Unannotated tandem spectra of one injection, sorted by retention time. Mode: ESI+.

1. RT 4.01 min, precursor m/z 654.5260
peak_mz  Rel. Int.
88.1128  13
121.0672  3
211.1338  3
211.1745  5
233.1867  7
337.0289  12
444.3533  4
525.1738  15
581.2397  28
637.2986  100
654.5269  73

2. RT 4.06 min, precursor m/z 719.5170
peak_mz  Rel. Int.
57.0736  1
89.0565  2
221.1427  5
702.3832  5
702.5422  7
711.0017  18
719.5087  100

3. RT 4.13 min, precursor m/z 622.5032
peak_mz  Rel. Int.
55.0545  1
57.0719  3
83.0852  1
100.1110  10
121.0657  1
133.0840  3
133.0929  1
165.0909  1
177.1110  3
233.1887  1
234.1952  2
277.2105  5
277.2261  1
278.2213  5
279.2225  2
305.2453  5
322.2312  1
492.3051  3
493.2920  3
605.3948  4
605.4216  28
622.5012  100

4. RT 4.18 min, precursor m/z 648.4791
peak_mz  Rel. Int.
133.0890  46
233.1847  12
437.3424  24
519.3371  65
603.3980  37
631.4614  100

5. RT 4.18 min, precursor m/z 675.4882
peak_mz  Rel. Int.
177.1175  5
289.2548  5
610.9048  3
666.9762  17
675.4915  100

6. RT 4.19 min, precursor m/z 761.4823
peak_mz  Rel. Int.
133.0844  6
219.1739  77
261.2233  4
291.2260  3
617.4238  20
618.4128  10
618.4360  12
726.5034  11
743.5939  12
744.4580  10
744.5705  33
744.6151  6
761.4885  100

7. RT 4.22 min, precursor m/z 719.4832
peak_mz  Rel. Int.
57.0733  1
89.0631  1
121.0706  1
131.0619  1
133.0878  2
165.0900  2
209.1127  1
221.1521  1
233.1891  1
249.0892  1
255.1535  1
277.2219  2
570.8132  1
575.4136  1
576.4128  2
697.4521  3
701.5602  1
702.4964  9
702.5370  3
711.0070  3
719.4816  100

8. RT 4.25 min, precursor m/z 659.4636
peak_mz  Rel. Int.
133.0820  4
559.8598  16
659.4658  100

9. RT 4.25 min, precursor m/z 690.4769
peak_mz  Rel. Int.
57.0721  1
121.0588  2
121.0720  2
133.0877  1
163.1129  1
165.0910  1
205.0806  3
247.2134  3
277.2168  2
291.1805  2
291.2282  12
333.2760  5
690.4788  100

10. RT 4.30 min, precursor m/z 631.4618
peak_mz  Rel. Int.
89.0600  3
133.0877  3
462.2743  2
502.3130  14
573.1301  7
622.9428  16
622.9655  27
631.4600  100

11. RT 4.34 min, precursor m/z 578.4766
peak_mz  Rel. Int.
83.0864  2
89.0605  2
100.1132  19
113.1338  2
119.0883  2
133.0907  4
165.0906  6
166.0983  2
177.1147  2
178.1150  8
179.1081  6
233.1843  4
277.2178  3
278.2200  2
343.2069  3
449.2641  9
560.3729  3
561.3942  56
578.4731  100

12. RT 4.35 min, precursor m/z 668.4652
peak_mz  Rel. Int.
133.0867  1
165.0935  1
177.1077  5
191.0987  1
209.1148  2
225.1942  2
277.2166  1
277.2307  2
567.4045  3
651.4825  1
668.4653  100

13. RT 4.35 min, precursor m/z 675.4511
peak_mz  Rel. Int.
133.0863  2
165.0926  1
658.4630  6
675.4532  100

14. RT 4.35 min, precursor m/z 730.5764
peak_mz  Rel. Int.
89.0601  1
133.0775  1
165.0899  1
177.1062  1
209.1118  1
277.2148  1
351.1292  1
359.1992  2
431.3836  3
447.2624  6
447.2777  2
504.3723  1
559.3815  11
587.3934  2
601.4035  1
601.4360  4
713.3239  2
713.5458  9
713.5758  1
730.5785  100

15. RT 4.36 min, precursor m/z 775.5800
peak_mz  Rel. Int.
125.0000  4
184.0745  18
359.2219  16
715.4587  4
756.5725  6
757.5582  100
758.5359  6

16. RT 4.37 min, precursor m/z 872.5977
peak_mz  Rel. Int.
133.0949  85
743.2897  100
864.0021  54

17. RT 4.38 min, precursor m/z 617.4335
peak_mz  Rel. Int.
57.0720  2
131.0730  3
135.0823  4
191.0891  3
277.2122  3
617.4315  100

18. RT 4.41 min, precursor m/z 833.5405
peak_mz  Rel. Int.
163.1128  5
177.0938  8
217.1616  6
219.1762  27
362.1765  27
468.2126  12
486.2337  6
542.2650  3
648.3282  4
704.3845  11
833.5504  100

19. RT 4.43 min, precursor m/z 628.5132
peak_mz  Rel. Int.
121.0641  1
133.0859  3
135.0806  1
165.0905  2
177.1078  1
209.1175  1
291.2368  4
359.2069  6
417.3740  2
485.3465  27
611.4163  2
611.4893  25
611.5369  1
626.5009  1
628.5144  100

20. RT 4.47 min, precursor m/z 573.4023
peak_mz  Rel. Int.
511.2405  6
571.5757  6
573.4047  100

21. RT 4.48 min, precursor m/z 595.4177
peak_mz  Rel. Int.
57.0678  3
57.0733  2
119.0869  3
121.0650  2
159.0796  2
233.1887  4
539.2629  5
595.4156  100

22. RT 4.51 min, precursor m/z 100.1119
peak_mz  Rel. Int.
53.0448  5
55.0568  100
83.0864  55
100.1135  66

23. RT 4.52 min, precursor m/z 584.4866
peak_mz  Rel. Int.
121.0663  5
133.0827  2
165.0873  4
177.0903  4
177.1143  2
291.2289  10
315.1828  13
441.3184  54
462.2722  2
567.4409  5
567.4664  31
567.4944  3
584.4885  100

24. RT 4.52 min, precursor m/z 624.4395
peak_mz  Rel. Int.
121.0587  1
133.0828  2
233.1924  2
237.1408  2
271.1519  1
277.2025  2
277.2244  1
279.1198  1
289.2483  2
512.2049  1
624.4397  100

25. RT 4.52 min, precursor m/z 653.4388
peak_mz  Rel. Int.
121.0672  3
189.0332  12
353.1938  15
447.1744  35
653.4460  100

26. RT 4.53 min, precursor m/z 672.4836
peak_mz  Rel. Int.
133.0868  18
477.3583  100
529.3564  79
655.4801  20
655.5325  39

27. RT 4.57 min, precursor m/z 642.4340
peak_mz  Rel. Int.
105.0689  4
119.0869  25
165.0856  6
239.2358  14
359.2063  7
385.3054  13
471.3317  27
487.3497  12
505.3587  16
512.2125  15
513.1995  13
513.3815  10
513.3972  3
568.2571  15
569.2519  10
569.2794  3
625.3279  51
625.4065  100
625.5021  7
642.4271  60

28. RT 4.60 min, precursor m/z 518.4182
peak_mz  Rel. Int.
100.1081  21
102.0907  4
263.2049  11
361.2050  20
417.1563  100
518.4146  44

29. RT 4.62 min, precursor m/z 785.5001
peak_mz  Rel. Int.
119.0532  10
184.0697  6
221.1364  13
318.1542  24
430.2482  23
474.2804  85
643.2700  11
643.2944  100
724.5152  18
725.2690  48
725.3076  76
767.5314  6
767.5549  25

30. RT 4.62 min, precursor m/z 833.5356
peak_mz  Rel. Int.
163.1150  3
213.1136  3
217.1588  3
219.1721  10
380.1698  2
417.1587  47
486.2207  11
498.2141  7
592.2733  22
704.3813  4
770.4944  5
770.5201  28
798.4850  4
798.5417  5
833.5410  100

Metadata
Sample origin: Rattus norvegicus
Method: positive mode
Material: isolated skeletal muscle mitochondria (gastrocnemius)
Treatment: 10 minutes exercise
Strain: high capacity runner (HCR)
Title: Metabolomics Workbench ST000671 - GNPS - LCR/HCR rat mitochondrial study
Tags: Metabolomics Workbench, ST000671, MS analysis
Repository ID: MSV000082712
